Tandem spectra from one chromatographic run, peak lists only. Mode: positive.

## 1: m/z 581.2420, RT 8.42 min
(149.027 8)
(232.172 4)
(237.152 4)
(258.156 5)
(261.123 7)
(265.098 5)
(401.288 80)
(401.315 8)
(402.280 11)
(402.303 25)
(415.295 4)
(449.358 5)
(483.295 100)
(483.314 25)
(484.292 27)
(501.297 5)
(501.316 6)
(502.307 7)
(507.290 5)
(535.239 5)
(546.340 5)
(581.249 9)

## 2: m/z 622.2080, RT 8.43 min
(149.030 35)
(149.037 30)
(150.024 51)
(151.030 25)
(152.032 40)
(207.066 100)
(207.075 49)
(208.071 88)
(208.839 37)
(210.079 34)
(229.054 37)
(235.095 39)
(253.118 31)
(275.741 26)
(298.058 33)
(337.240 27)
(354.190 30)
(356.081 37)
(357.087 38)
(403.113 42)
(411.218 31)
(415.153 34)
(442.396 39)
(524.039 27)
(580.800 29)
(581.291 31)
(605.279 26)
(622.199 71)

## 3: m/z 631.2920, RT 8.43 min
(117.095 23)
(131.091 48)
(189.051 44)
(207.067 44)
(207.073 23)
(222.070 32)
(265.112 56)
(281.151 22)
(287.150 20)
(324.024 40)
(343.134 100)
(348.144 20)
(355.947 27)
(382.197 58)
(413.125 24)
(425.216 20)
(501.303 22)
(515.587 25)
(546.056 20)
(585.349 26)
(591.323 31)
(591.380 25)
(596.279 30)
(613.426 31)
(622.331 24)

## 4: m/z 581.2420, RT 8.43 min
(301.157 6)
(311.127 5)
(401.289 100)
(402.291 5)
(483.292 87)
(484.296 23)
(501.310 9)
(502.300 4)
(541.390 5)

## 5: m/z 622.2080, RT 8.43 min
(99.045 20)
(142.941 20)
(149.025 100)
(150.024 32)
(150.030 80)
(207.064 43)
(208.073 60)
(214.073 21)
(255.147 21)
(262.050 20)
(311.123 29)
(357.095 21)
(369.879 22)
(395.071 23)
(397.131 29)
(445.209 20)
(446.915 19)
(450.194 25)
(465.905 29)
(502.258 28)
(516.221 21)
(523.169 19)
(560.399 27)
(564.143 25)
(569.272 27)
(606.280 24)
(614.265 24)
(622.208 52)

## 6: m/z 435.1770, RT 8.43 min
(95.097 43)
(100.111 56)
(104.011 49)
(114.092 47)
(135.094 50)
(145.054 41)
(166.065 53)
(173.140 66)
(181.109 41)
(198.125 47)
(235.048 43)
(239.175 40)
(259.111 63)
(266.170 57)
(270.084 56)
(277.130 41)
(287.016 41)
(312.092 41)
(313.109 50)
(339.063 49)
(342.172 44)
(354.176 69)
(389.193 43)
(400.330 100)
(406.179 56)
(408.330 49)
(417.227 56)
(426.762 41)

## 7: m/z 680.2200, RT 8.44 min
(207.070 76)
(249.154 12)
(250.178 10)
(265.108 51)
(265.121 15)
(325.178 8)
(355.085 9)
(366.128 9)
(413.120 19)
(413.134 27)
(454.288 8)
(458.292 10)
(471.152 10)
(471.176 10)
(475.235 10)
(476.504 10)
(507.342 13)
(520.201 12)
(535.832 8)
(539.358 13)
(562.138 8)
(599.265 13)
(619.182 100)
(620.204 34)
(621.192 11)
(621.281 12)
(650.370 13)
(663.370 10)

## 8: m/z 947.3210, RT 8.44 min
(659.176 100)
(660.178 29)
(681.156 84)
(682.158 23)

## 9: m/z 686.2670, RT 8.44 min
(180.098 11)
(180.107 5)
(207.066 6)
(238.143 6)
(256.154 41)
(256.165 11)
(257.159 7)
(265.107 16)
(355.077 7)
(413.124 100)
(413.151 9)
(414.126 21)
(668.281 12)
(669.270 5)

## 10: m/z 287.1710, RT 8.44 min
(79.059 20)
(91.056 12)
(91.061 18)
(105.032 21)
(117.069 14)
(123.087 14)
(135.078 12)
(142.081 12)
(148.110 19)
(149.098 14)
(153.996 11)
(159.117 15)
(171.082 92)
(172.081 12)
(173.073 10)
(199.156 15)
(204.140 17)
(205.134 25)
(213.124 100)
(213.134 52)
(214.138 19)
(226.136 17)
(227.142 29)
(227.153 14)
(229.173 11)
(255.945 15)
(257.124 20)
(272.119 12)

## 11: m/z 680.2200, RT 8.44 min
(142.085 9)
(149.025 29)
(190.066 11)
(207.059 30)
(207.071 100)
(208.070 22)
(210.149 9)
(265.104 51)
(265.117 33)
(266.110 12)
(300.128 11)
(303.202 9)
(398.211 9)
(412.274 9)
(413.120 43)
(413.137 25)
(420.966 8)
(471.167 54)
(486.261 12)
(522.311 12)
(534.272 12)
(555.058 11)
(561.146 19)
(561.278 10)
(599.261 27)
(619.190 48)
(620.191 12)
(644.330 9)

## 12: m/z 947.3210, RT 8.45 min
(659.173 100)
(660.179 33)
(681.157 73)
(682.156 23)
(682.176 10)
(947.320 12)

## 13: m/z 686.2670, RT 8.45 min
(180.101 10)
(207.066 14)
(238.139 8)
(256.155 46)
(257.160 8)
(265.106 16)
(265.116 18)
(413.127 100)
(414.120 9)
(414.139 14)
(462.212 6)
(553.304 4)
(642.349 5)
(668.276 15)
(669.306 4)

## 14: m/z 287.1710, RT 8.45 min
(81.071 24)
(93.070 43)
(93.074 18)
(121.106 22)
(143.089 18)
(154.077 22)
(160.079 35)
(161.092 13)
(167.089 13)
(169.064 15)
(171.079 100)
(171.086 64)
(171.123 17)
(184.136 24)
(201.057 20)
(206.126 17)
(211.106 18)
(213.127 16)
(214.133 42)
(214.167 28)
(219.156 13)
(227.143 19)
(227.183 24)
(232.099 16)
(241.164 23)
(245.192 16)
(246.202 36)
(254.168 16)

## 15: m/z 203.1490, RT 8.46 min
(81.072 12)
(91.057 24)
(93.074 17)
(95.086 14)
(103.062 16)
(105.069 100)
(115.054 20)
(116.065 12)
(119.086 79)
(120.985 13)
(121.105 23)
(128.063 41)
(129.072 25)
(130.074 13)
(130.083 20)
(133.095 18)
(133.108 33)
(141.071 36)
(142.080 67)
(145.063 55)
(145.109 18)
(146.072 24)
(147.122 21)
(160.093 20)
(163.052 27)
(175.119 38)
(175.134 13)
(185.103 21)

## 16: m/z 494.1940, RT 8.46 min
(130.038 6)
(133.035 11)
(139.110 7)
(149.022 29)
(161.137 5)
(182.126 6)
(188.072 26)
(189.054 24)
(190.069 5)
(196.107 6)
(207.068 22)
(208.076 7)
(214.133 6)
(230.116 12)
(230.130 8)
(247.103 19)
(248.101 9)
(275.216 5)
(279.084 5)
(288.169 7)
(293.751 5)
(301.121 6)
(309.251 5)
(336.085 100)
(337.094 17)
(339.149 8)
(341.151 8)
(347.235 7)

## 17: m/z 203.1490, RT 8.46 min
(77.039 20)
(79.055 25)
(91.054 85)
(103.051 17)
(103.056 16)
(103.061 17)
(105.071 92)
(115.055 47)
(117.071 57)
(119.084 100)
(119.094 41)
(128.060 19)
(129.075 33)
(131.085 18)
(133.102 53)
(141.069 31)
(141.079 14)
(142.070 51)
(142.079 31)
(142.084 16)
(143.089 17)
(145.063 43)
(145.072 18)
(146.072 15)
(159.087 14)
(160.087 18)
(160.093 22)
(175.108 17)

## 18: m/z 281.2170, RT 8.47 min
(81.071 39)
(95.088 65)
(99.078 17)
(105.072 73)
(109.103 86)
(119.085 100)
(121.101 67)
(123.079 17)
(123.123 19)
(129.067 21)
(135.121 18)
(141.067 19)
(147.078 19)
(147.118 77)
(149.096 25)
(157.102 45)
(165.095 19)
(175.077 18)
(175.114 72)
(176.113 24)
(202.053 36)
(203.048 24)
(203.060 22)
(203.107 59)
(203.127 21)
(248.086 22)
(252.134 30)
(252.171 18)

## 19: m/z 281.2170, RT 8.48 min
(69.070 59)
(81.070 21)
(81.077 30)
(82.076 25)
(91.055 32)
(93.074 37)
(95.082 45)
(95.087 73)
(105.073 91)
(107.084 24)
(109.095 20)
(109.105 37)
(115.064 21)
(119.086 100)
(119.092 29)
(121.064 30)
(142.077 29)
(145.069 31)
(145.098 23)
(147.083 36)
(147.117 88)
(157.101 69)
(160.090 38)
(176.114 31)
(185.098 50)
(185.116 31)
(203.055 46)
(203.110 32)

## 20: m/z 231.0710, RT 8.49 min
(79.054 31)
(91.058 100)
(105.070 69)
(115.054 57)
(115.062 38)
(117.067 98)
(119.086 63)
(128.048 46)
(128.061 52)
(129.065 49)
(129.072 84)
(132.045 46)
(142.074 73)
(145.062 64)
(150.096 56)
(153.075 43)
(154.066 86)
(154.075 85)
(157.105 58)
(186.133 77)
(190.093 35)
(190.113 39)
(202.101 31)
(203.114 51)
(204.096 38)
(214.160 43)
(216.093 42)
(217.095 51)

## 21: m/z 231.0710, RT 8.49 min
(93.076 26)
(94.050 33)
(105.072 26)
(107.042 27)
(108.078 39)
(117.068 34)
(119.082 44)
(128.053 26)
(128.067 45)
(129.070 39)
(130.063 29)
(132.878 26)
(133.067 66)
(142.083 100)
(144.089 32)
(145.068 26)
(149.025 26)
(149.068 60)
(154.068 98)
(157.097 39)
(158.116 42)
(159.122 53)
(160.088 41)
(161.097 40)
(161.113 30)
(173.095 34)
(203.114 42)
(216.092 44)

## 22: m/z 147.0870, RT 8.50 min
(77.035 5)
(79.057 6)
(91.052 34)
(91.061 5)
(92.059 5)
(102.045 6)
(103.052 6)
(105.063 5)
(106.072 7)
(107.080 12)
(115.053 18)
(116.052 5)
(116.066 6)
(117.070 100)
(118.076 5)
(118.082 5)
(119.086 43)
(120.087 5)
(120.095 5)
(128.057 6)
(130.027 6)
(130.079 5)
(131.049 18)
(132.083 5)
(132.093 16)
(133.048 6)
(135.049 7)

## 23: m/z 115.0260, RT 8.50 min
(63.019 22)
(63.027 12)
(74.013 10)
(75.012 12)
(79.059 8)
(81.055 15)
(89.038 100)
(89.045 68)
(92.016 13)

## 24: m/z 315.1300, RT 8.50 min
(69.032 48)
(69.037 26)
(79.057 24)
(105.031 94)
(105.037 100)
(109.105 85)
(123.083 29)
(141.059 42)
(141.066 22)
(149.097 30)
(155.084 27)
(159.078 27)
(175.043 62)
(177.090 59)
(177.101 36)
(183.096 35)
(189.091 23)
(233.139 31)
(234.220 71)
(237.129 29)
(237.176 32)
(239.087 22)
(255.118 66)
(257.022 27)
(269.190 50)
(273.153 23)
(275.163 39)
(287.236 24)

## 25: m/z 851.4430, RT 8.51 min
(131.073 4)
(133.090 4)
(143.110 3)
(145.086 4)
(149.024 3)
(179.108 3)
(207.063 5)
(265.109 9)
(311.111 4)
(311.128 3)
(328.108 3)
(335.109 5)
(413.137 9)
(469.097 9)
(488.162 4)
(563.379 3)
(563.423 4)
(611.944 3)
(619.178 3)
(623.321 5)
(669.326 4)
(709.410 4)
(770.222 4)
(794.225 4)
(815.122 4)
(817.491 8)
(833.719 5)
(851.447 100)

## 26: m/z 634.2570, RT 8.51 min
(100.114 13)
(152.113 12)
(222.109 12)
(225.160 20)
(252.167 15)
(256.871 56)
(303.166 12)
(368.186 12)
(385.065 12)
(393.220 15)
(424.121 22)
(425.054 49)
(441.186 14)
(461.300 13)
(468.179 14)
(469.213 12)
(479.337 14)
(504.762 13)
(534.131 18)
(536.326 21)
(552.255 15)
(579.327 16)
(593.246 100)
(593.533 12)
(594.246 18)
(594.341 19)
(600.162 14)
(617.109 32)

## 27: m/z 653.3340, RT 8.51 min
(146.073 4)
(149.024 7)
(152.050 7)
(177.115 4)
(207.067 12)
(216.110 4)
(229.053 14)
(252.054 5)
(257.112 4)
(291.049 4)
(304.224 4)
(311.132 5)
(313.181 4)
(360.784 4)
(365.101 4)
(404.204 5)
(448.218 4)
(465.263 20)
(498.317 8)
(509.270 4)
(522.317 7)
(552.201 7)
(572.276 4)
(592.219 4)
(618.369 11)
(633.342 4)
(635.337 6)
(653.336 100)

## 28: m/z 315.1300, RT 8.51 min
(91.057 41)
(105.031 98)
(105.038 66)
(109.099 61)
(109.111 19)
(121.107 100)
(135.093 19)
(155.085 24)
(161.091 20)
(167.096 20)
(177.088 24)
(181.065 27)
(208.092 22)
(209.097 24)
(209.133 49)
(221.152 29)
(227.186 32)
(229.182 30)
(234.233 24)
(241.208 27)
(253.147 24)
(258.138 30)
(266.195 22)
(269.183 27)
(270.130 32)
(283.072 68)
(283.133 36)
(299.100 36)

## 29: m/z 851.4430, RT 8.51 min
(149.028 4)
(207.068 7)
(252.106 5)
(265.062 3)
(265.107 13)
(374.184 3)
(398.230 3)
(413.126 6)
(439.099 4)
(445.250 8)
(446.678 3)
(453.131 3)
(478.167 10)
(537.200 3)
(540.310 4)
(585.371 5)
(619.206 6)
(631.844 4)
(709.908 3)
(758.315 3)
(776.240 8)
(790.431 6)
(796.273 4)
(811.180 4)
(828.400 3)
(834.374 4)
(835.432 4)
(851.447 100)

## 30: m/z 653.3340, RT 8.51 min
(135.089 33)
(144.106 66)
(207.069 100)
(341.260 47)
(346.143 38)
(352.198 35)
(353.264 49)
(355.260 91)
(365.237 35)
(387.067 37)
(393.182 43)
(404.231 56)
(413.123 52)
(427.250 54)
(442.264 61)
(444.251 37)
(469.207 38)
(471.251 35)
(475.237 34)
(477.269 43)
(505.263 37)
(505.353 43)
(508.255 49)
(540.205 48)
(607.350 46)
(611.292 34)
(613.157 51)
(619.157 39)

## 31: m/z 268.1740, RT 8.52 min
(81.070 24)
(93.077 22)
(95.085 68)
(107.086 29)
(120.048 100)
(121.105 26)
(123.122 65)
(135.117 46)
(135.122 22)
(136.071 25)
(137.129 20)
(165.077 24)
(165.930 20)
(170.099 20)
(171.105 60)
(180.087 26)
(182.022 42)
(184.075 27)
(184.113 35)
(200.110 47)
(203.157 21)
(210.097 24)
(211.136 22)
(224.145 47)
(238.158 20)
(238.169 59)
(239.169 43)
(250.157 23)

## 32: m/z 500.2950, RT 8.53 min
(99.060 16)
(100.109 100)
(100.118 88)
(101.117 27)
(121.104 18)
(123.126 20)
(181.175 17)
(187.081 21)
(196.102 22)
(209.084 25)
(258.308 17)
(259.100 28)
(277.071 21)
(287.143 15)
(315.128 22)
(332.229 16)
(341.793 16)
(366.146 24)
(389.082 15)
(394.293 17)
(413.238 17)
(414.336 17)
(457.224 19)
(457.297 21)
(465.250 20)
(482.253 24)
(482.285 31)
(483.233 24)

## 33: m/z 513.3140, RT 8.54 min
(97.098 9)
(126.009 10)
(126.101 9)
(135.118 7)
(215.053 10)
(215.086 7)
(247.061 8)
(283.094 7)
(285.084 9)
(289.222 9)
(303.142 100)
(304.151 12)
(311.135 7)
(313.150 15)
(349.122 8)
(357.120 9)
(368.132 8)
(379.176 10)
(388.431 9)
(389.088 7)
(390.242 8)
(390.784 7)
(413.128 14)
(453.243 10)
(466.415 11)
(468.248 17)
(485.378 16)
(494.390 7)

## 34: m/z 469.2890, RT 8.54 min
(136.919 5)
(136.926 5)
(215.096 7)
(259.115 23)
(259.127 6)
(260.121 6)
(289.159 4)
(305.111 100)
(306.113 8)
(317.268 6)
(429.186 8)
(429.197 4)

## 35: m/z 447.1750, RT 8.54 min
(105.065 4)
(117.958 16)
(129.095 8)
(138.056 8)
(141.965 6)
(155.035 7)
(158.959 6)
(195.069 6)
(197.917 11)
(239.148 5)
(243.113 5)
(299.185 100)
(302.221 5)
(311.125 4)
(318.103 4)
(325.082 5)
(327.078 5)
(348.202 4)
(366.338 4)
(388.238 9)
(401.266 6)
(404.136 4)
(418.652 5)
(431.357 5)

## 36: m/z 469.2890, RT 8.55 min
(171.062 6)
(259.116 100)
(260.122 15)
(270.203 5)
(271.098 5)
(305.109 44)
(305.119 21)
(305.133 6)
(306.113 6)
(345.329 5)
(429.194 14)

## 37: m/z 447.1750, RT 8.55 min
(103.055 9)
(106.083 7)
(117.959 21)
(122.069 7)
(171.021 10)
(196.951 9)
(221.147 11)
(227.052 7)
(240.118 22)
(240.133 14)
(242.155 7)
(242.196 7)
(261.155 9)
(265.119 8)
(283.177 8)
(288.161 26)
(289.026 10)
(299.179 100)
(299.190 74)
(300.188 28)
(304.194 8)
(321.127 7)
(324.002 7)
(356.182 15)
(366.223 8)
(386.290 14)
(387.204 7)
(389.228 11)

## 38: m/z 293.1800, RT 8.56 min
(93.067 53)
(109.104 29)
(113.061 55)
(120.064 100)
(123.081 82)
(128.106 29)
(149.134 34)
(151.109 34)
(161.137 36)
(164.871 30)
(179.082 37)
(191.081 30)
(201.046 61)
(203.204 31)
(206.163 43)
(207.118 30)
(207.126 34)
(212.201 44)
(213.088 34)
(237.117 78)
(237.133 29)
(247.109 40)
(251.142 47)
(265.224 40)
(276.092 48)
(276.105 71)
(277.090 47)
(277.106 47)

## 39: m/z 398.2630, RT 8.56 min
(84.091 6)
(100.107 8)
(100.112 19)
(100.117 17)
(101.027 14)
(107.085 10)
(125.098 13)
(152.145 5)
(163.147 11)
(168.142 6)
(177.177 7)
(181.156 14)
(181.165 20)
(198.191 30)
(200.201 14)
(200.211 6)
(204.989 7)
(273.118 8)
(280.265 100)
(281.259 8)
(281.268 29)
(300.154 7)
(315.184 6)
(351.689 12)
(353.033 5)
(357.146 16)
(358.235 7)
(380.036 8)

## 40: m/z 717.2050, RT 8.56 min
(229.051 4)
(345.169 3)
(369.149 11)
(375.182 2)
(429.181 24)
(429.200 28)
(430.204 9)
(437.714 2)
(451.158 3)
(471.168 3)
(493.225 3)
(493.255 3)
(505.166 2)
(516.349 3)
(526.260 2)
(529.216 2)
(574.289 5)
(579.210 3)
(611.282 2)
(611.346 5)
(623.256 5)
(627.304 3)
(655.865 3)
(656.346 3)
(666.343 2)
(669.050 3)
(670.350 6)
(717.214 100)

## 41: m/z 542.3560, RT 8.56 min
(80.051 13)
(101.058 100)
(101.064 95)
(131.088 11)
(148.131 11)
(159.109 11)
(199.084 16)
(211.026 11)
(217.152 11)
(223.077 14)
(228.026 15)
(253.195 11)
(278.233 26)
(310.888 11)
(322.163 16)
(355.312 16)
(370.857 22)
(371.232 20)
(416.749 19)
(427.075 15)
(442.807 12)
(456.893 18)
(457.181 32)
(458.673 14)
(460.248 11)
(502.171 17)
(503.129 12)
(514.291 12)

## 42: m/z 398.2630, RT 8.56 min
(83.089 6)
(100.082 5)
(100.111 29)
(100.121 9)
(121.098 9)
(123.118 5)
(163.148 12)
(181.158 5)
(181.165 5)
(198.185 13)
(200.198 8)
(200.207 9)
(207.063 4)
(274.863 5)
(277.314 5)
(278.188 7)
(280.267 100)
(281.259 6)
(281.271 10)
(293.151 4)
(298.275 5)
(357.205 4)
(358.236 15)

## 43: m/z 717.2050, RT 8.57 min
(207.065 21)
(215.173 12)
(237.082 12)
(265.109 13)
(305.256 9)
(388.185 10)
(391.199 19)
(393.188 11)
(429.177 36)
(429.198 100)
(430.178 9)
(430.196 43)
(437.175 16)
(459.201 10)
(472.172 9)
(477.194 14)
(507.190 11)
(522.286 9)
(530.197 11)
(635.386 11)
(635.407 16)
(659.180 10)
(676.338 12)
(677.225 10)
(688.436 10)
(693.357 11)
(695.414 10)
(712.694 9)

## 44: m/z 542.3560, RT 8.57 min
(101.059 100)
(136.087 10)
(159.145 11)
(167.128 9)
(175.137 7)
(203.112 8)
(205.133 7)
(217.139 7)
(217.151 13)
(269.163 11)
(317.145 7)
(329.207 9)
(349.138 18)
(377.170 6)
(395.237 9)
(407.269 8)
(410.020 11)
(421.806 10)
(435.221 7)
(446.347 8)
(452.299 12)
(459.190 7)
(461.067 8)
(485.224 15)
(496.199 22)
(501.372 7)
(524.297 8)
(534.286 7)

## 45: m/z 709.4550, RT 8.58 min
(149.026 61)
(187.153 45)
(222.089 30)
(229.172 100)
(248.053 31)
(265.106 47)
(295.171 26)
(394.261 26)
(401.207 38)
(420.143 33)
(421.288 33)
(423.214 79)
(425.216 29)
(429.211 42)
(461.146 45)
(511.277 69)
(521.268 26)
(531.768 33)
(565.166 30)
(565.724 27)
(573.288 49)
(583.309 70)
(598.318 33)
(619.358 28)
(637.412 27)
(637.484 26)
(644.828 40)
(703.697 29)

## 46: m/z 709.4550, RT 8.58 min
(99.041 78)
(99.050 87)
(125.056 36)
(149.026 100)
(221.120 70)
(272.059 48)
(319.066 36)
(325.178 57)
(423.217 52)
(424.879 64)
(427.143 36)
(429.138 36)
(440.269 38)
(442.275 41)
(494.210 38)
(510.089 38)
(557.047 36)
(570.183 38)
(594.956 43)
(604.317 41)
(627.165 54)
(627.263 52)
(627.481 45)
(663.447 38)
(669.344 48)
(691.295 58)
(692.209 48)
(701.951 55)

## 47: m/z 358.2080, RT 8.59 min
(69.079 11)
(89.057 7)
(101.058 8)
(109.066 7)
(109.107 7)
(113.043 7)
(131.082 9)
(133.067 8)
(143.088 6)
(144.081 10)
(158.098 76)
(164.067 8)
(173.120 45)
(173.130 8)
(174.126 9)
(176.058 10)
(187.152 10)
(193.052 7)
(217.080 8)
(238.177 9)
(253.203 8)
(259.981 7)
(260.069 10)
(276.086 8)
(289.108 8)
(300.028 100)
(301.033 17)
(317.203 11)

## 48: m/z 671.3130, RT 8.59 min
(129.096 2)
(249.104 3)
(251.235 2)
(302.172 2)
(333.051 2)
(343.147 2)
(353.056 2)
(369.190 2)
(385.179 2)
(389.716 2)
(417.223 2)
(423.328 2)
(428.186 3)
(445.174 2)
(451.758 2)
(465.190 2)
(494.213 2)
(523.292 2)
(526.262 2)
(545.737 2)
(557.165 2)
(593.377 3)
(605.752 2)
(611.317 3)
(631.255 4)
(631.361 2)
(644.302 2)
(671.322 100)

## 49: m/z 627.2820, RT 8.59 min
(133.087 21)
(158.016 29)
(207.068 33)
(226.984 44)
(229.047 25)
(247.098 26)
(269.134 16)
(324.176 21)
(339.198 17)
(339.264 16)
(342.211 21)
(360.985 42)
(395.069 23)
(404.234 20)
(426.024 100)
(441.160 22)
(452.748 16)
(457.650 36)
(471.206 16)
(499.096 43)
(512.152 19)
(523.164 16)
(525.413 20)
(532.286 20)
(548.312 21)
(586.296 17)
(587.666 16)
(592.209 19)

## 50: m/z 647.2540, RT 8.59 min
(180.075 11)
(343.134 24)
(359.100 13)
(359.116 10)
(366.129 9)
(392.107 16)
(399.169 9)
(403.183 12)
(445.301 11)
(449.211 11)
(484.278 9)
(499.326 12)
(502.151 9)
(525.413 17)
(528.089 14)
(528.312 15)
(542.696 17)
(562.341 9)
(603.270 100)
(603.294 17)
(604.271 22)
(604.297 44)
(607.331 15)
(616.821 10)
(622.279 11)
(629.386 9)
(635.958 9)
(647.251 60)

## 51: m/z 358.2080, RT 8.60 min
(104.111 13)
(109.101 14)
(121.101 12)
(124.040 9)
(142.068 9)
(143.073 11)
(150.102 10)
(158.098 78)
(172.038 10)
(173.120 55)
(173.132 28)
(183.109 7)
(184.112 7)
(197.139 7)
(208.090 8)
(218.834 8)
(222.150 8)
(228.106 9)
(258.110 7)
(259.225 9)
(264.097 9)
(268.266 8)
(272.173 13)
(276.016 7)
(286.076 8)
(300.019 33)
(300.032 100)
(317.212 19)

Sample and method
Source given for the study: cover crops
Preparation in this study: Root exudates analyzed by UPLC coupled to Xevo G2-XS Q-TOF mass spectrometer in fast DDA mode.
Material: root exudate
Project: CoverCrop RootExudates LCMS/MS DDA
Tags: cover crops
